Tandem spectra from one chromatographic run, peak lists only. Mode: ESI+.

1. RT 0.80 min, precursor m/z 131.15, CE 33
- 113.95/999
- 131.01/121

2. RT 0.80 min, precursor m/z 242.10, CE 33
- 188.98/158
- 206.74/160
- 224.00/999
- 224.87/268

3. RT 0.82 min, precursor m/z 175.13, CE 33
- 69.89/23
- 83.92/133
- 111.91/999
- 113.02/35
- 114.95/28
- 116.05/23
- 128.09/690
- 128.98/875
- 156.17/27
- 157.13/337
- 158.11/29

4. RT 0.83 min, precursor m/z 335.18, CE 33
- 122.91/999

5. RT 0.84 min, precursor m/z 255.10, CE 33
- 122.86/999

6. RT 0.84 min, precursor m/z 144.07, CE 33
- 83.87/999
- 84.97/24
- 124.84/41
- 126.98/22
- 144.02/368

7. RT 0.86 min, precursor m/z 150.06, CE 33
- 102.96/10
- 120.88/6
- 121.93/13
- 122.93/44
- 130.96/21
- 131.96/46
- 132.99/17
- 150.00/999

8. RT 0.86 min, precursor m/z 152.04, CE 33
- 123.04/146
- 124.14/47
- 132.93/28
- 134.13/53
- 134.84/999
- 152.16/24

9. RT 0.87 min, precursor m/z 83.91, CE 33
- 83.83/999

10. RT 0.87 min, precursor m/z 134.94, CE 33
- 88.84/999
- 106.71/400
- 115.90/53
- 116.97/125
- 134.92/95

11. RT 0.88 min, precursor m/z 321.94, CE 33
- 278.03/999

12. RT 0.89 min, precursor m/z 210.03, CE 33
- 174.82/42
- 192.93/999

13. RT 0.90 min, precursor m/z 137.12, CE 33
- 135.90/999
- 136.97/105

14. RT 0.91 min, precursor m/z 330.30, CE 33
- 162.85/29
- 240.86/29
- 259.03/210
- 276.87/67
- 295.05/999
- 312.90/112

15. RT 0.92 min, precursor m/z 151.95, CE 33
- 88.97/32
- 106.98/28
- 109.01/45
- 110.02/43
- 123.09/342
- 124.03/78
- 132.91/113
- 134.07/109
- 134.94/999
- 152.00/783

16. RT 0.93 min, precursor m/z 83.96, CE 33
- 55.08/1
- 83.82/999

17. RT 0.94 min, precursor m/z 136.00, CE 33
- 88.93/34
- 106.83/13
- 135.84/999

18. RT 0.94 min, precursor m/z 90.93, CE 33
- 61.95/40
- 72.74/90
- 90.86/999

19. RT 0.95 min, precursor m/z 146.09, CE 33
- 59.91/72
- 85.96/143
- 86.85/488
- 87.99/15
- 103.98/444
- 104.91/17
- 111.04/14
- 127.09/74
- 127.96/619
- 128.95/366
- 145.99/999

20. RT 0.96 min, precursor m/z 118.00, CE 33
- 71.89/999
- 117.89/268

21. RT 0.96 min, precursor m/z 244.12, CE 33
- 111.89/999

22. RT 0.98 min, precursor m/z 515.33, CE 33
- 258.17/76
- 284.16/135
- 297.24/64
- 298.32/44
- 310.19/27
- 341.36/999
- 342.35/176
- 432.34/228
- 433.39/53
- 458.39/325
- 459.44/67
- 469.47/200
- 470.44/68
- 472.35/73
- 484.26/38
- 497.44/200
- 498.40/61

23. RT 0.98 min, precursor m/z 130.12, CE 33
- 73.94/10
- 82.99/6
- 83.97/15
- 84.93/133
- 86.01/10
- 110.95/33
- 111.95/186
- 113.09/11
- 129.98/999

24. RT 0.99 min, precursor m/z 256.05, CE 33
- 123.88/999

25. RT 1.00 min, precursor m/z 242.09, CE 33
- 224.33/236
- 224.99/999

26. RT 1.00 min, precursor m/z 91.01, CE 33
- 61.78/24
- 72.92/108
- 73.84/23
- 90.97/999

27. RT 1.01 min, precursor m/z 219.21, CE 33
- 71.89/81
- 89.91/999
- 97.90/326
- 114.06/23
- 115.10/21
- 120.04/25
- 122.00/32
- 129.89/188
- 136.05/23
- 156.00/83
- 157.05/29
- 158.18/61
- 159.03/32
- 168.86/21
- 170.02/116
- 173.01/138
- 174.08/22
- 186.15/22
- 187.00/71
- 190.88/25
- 200.31/78
- 201.16/648
- 202.12/981
- 203.23/86

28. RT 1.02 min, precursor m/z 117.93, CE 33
- 71.90/647
- 98.85/25
- 99.89/45
- 100.96/18
- 118.00/999

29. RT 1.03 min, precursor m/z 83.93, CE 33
- 82.90/21
- 83.97/999

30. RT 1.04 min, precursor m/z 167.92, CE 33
- 150.05/999

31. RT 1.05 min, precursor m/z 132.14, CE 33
- 68.81/37
- 86.04/6
- 87.03/56
- 112.87/13
- 113.94/52
- 115.01/7
- 132.00/999

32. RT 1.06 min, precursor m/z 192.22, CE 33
- 156.04/94
- 174.10/999
- 175.09/133

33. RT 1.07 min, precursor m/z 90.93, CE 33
- 61.77/42
- 72.01/17
- 72.83/88
- 90.91/999

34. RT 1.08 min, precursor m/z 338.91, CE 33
- 123.87/72
- 153.05/52
- 170.02/999

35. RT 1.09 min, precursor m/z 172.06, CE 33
- 123.96/197
- 124.92/999
- 126.02/28
- 152.88/28
- 153.87/344
- 154.97/33

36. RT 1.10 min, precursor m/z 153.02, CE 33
- 106.89/298
- 135.85/999

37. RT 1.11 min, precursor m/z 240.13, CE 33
- 197.17/999
- 198.17/101
- 211.06/285
- 212.13/34
- 223.15/47

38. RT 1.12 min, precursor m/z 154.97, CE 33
- 107.04/80
- 107.93/264
- 108.86/218
- 136.05/73
- 137.02/999
- 137.99/711

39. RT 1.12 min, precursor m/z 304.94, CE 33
- 136.00/52
- 153.04/999

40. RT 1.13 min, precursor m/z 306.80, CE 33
- 136.04/22
- 144.15/42
- 148.84/23
- 153.07/999
- 153.99/837
- 154.89/27
- 164.99/44
- 208.99/26
- 226.13/32
- 226.95/27
- 258.49/34
- 259.82/30
- 260.60/54
- 261.49/57
- 263.14/20
- 273.82/33
- 278.81/21
- 287.19/24
- 288.12/71
- 289.11/123
- 292.05/22

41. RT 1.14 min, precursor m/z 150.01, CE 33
- 103.91/318
- 132.16/165
- 132.91/999

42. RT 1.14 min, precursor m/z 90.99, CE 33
- 72.80/51
- 73.96/19
- 90.97/999

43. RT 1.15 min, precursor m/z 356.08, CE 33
- 176.99/935
- 337.25/24
- 338.19/148
- 338.87/999

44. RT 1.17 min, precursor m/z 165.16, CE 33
- 83.99/49
- 85.00/43
- 105.93/197
- 106.94/406
- 120.92/90
- 130.86/125
- 131.95/140
- 132.95/999
- 133.93/40

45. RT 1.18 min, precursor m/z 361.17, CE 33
- 161.40/37
- 163.10/999
- 199.10/58
- 213.08/57
- 219.03/77
- 264.30/38
- 269.96/21
- 280.82/31
- 286.69/27
- 287.40/21
- 300.10/43
- 314.11/45
- 315.16/63
- 316.22/80
- 317.90/33
- 322.06/24
- 323.14/47
- 324.00/176
- 324.83/718
- 328.58/29
- 331.59/30
- 333.03/55
- 341.97/68
- 342.65/161
- 343.72/300
- 344.58/77
- 360.84/31

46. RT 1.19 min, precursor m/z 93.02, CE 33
- 56.95/54
- 60.78/21
- 62.19/14
- 69.98/78
- 74.38/59
- 74.99/194
- 82.89/71
- 92.86/999

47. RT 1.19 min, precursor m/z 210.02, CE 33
- 174.99/61
- 192.91/999

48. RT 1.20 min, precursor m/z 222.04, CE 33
- 112.96/112
- 169.05/135
- 186.39/175
- 187.00/999
- 203.42/27
- 204.08/94
- 204.83/206

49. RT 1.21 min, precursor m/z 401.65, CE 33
- 163.17/206
- 172.35/108
- 175.07/167
- 185.07/87
- 204.96/141
- 210.09/417
- 215.10/298
- 257.17/141
- 283.16/119
- 290.40/134
- 301.03/426
- 301.96/186
- 312.19/219
- 320.96/210
- 323.54/92
- 330.21/169
- 338.90/170
- 355.50/99
- 357.67/334
- 358.31/221
- 363.04/107
- 365.13/180
- 366.17/100
- 382.75/343
- 383.62/544
- 385.15/999
- 386.10/218
- 391.82/394

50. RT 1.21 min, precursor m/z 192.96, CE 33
- 147.02/69
- 174.81/999

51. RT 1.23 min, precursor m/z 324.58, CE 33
- 100.19/36
- 111.93/24
- 163.11/259
- 181.29/43
- 192.08/23
- 194.99/29
- 201.96/22
- 214.84/24
- 245.27/24
- 259.49/42
- 262.48/31
- 278.05/20
- 279.05/21
- 279.97/71
- 287.49/33
- 288.17/26
- 289.08/73
- 292.06/999
- 293.26/23
- 297.36/21
- 305.48/105
- 306.14/359
- 307.12/106
- 308.22/21
- 314.38/79
- 315.00/24

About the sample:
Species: Nicotiana tabacum
Material: leaf
Method: LC-MS positive ion mode, Thermo LTQ
Strain: White Burley
Data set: M-CMV infected Nicotiana tabacum
Repository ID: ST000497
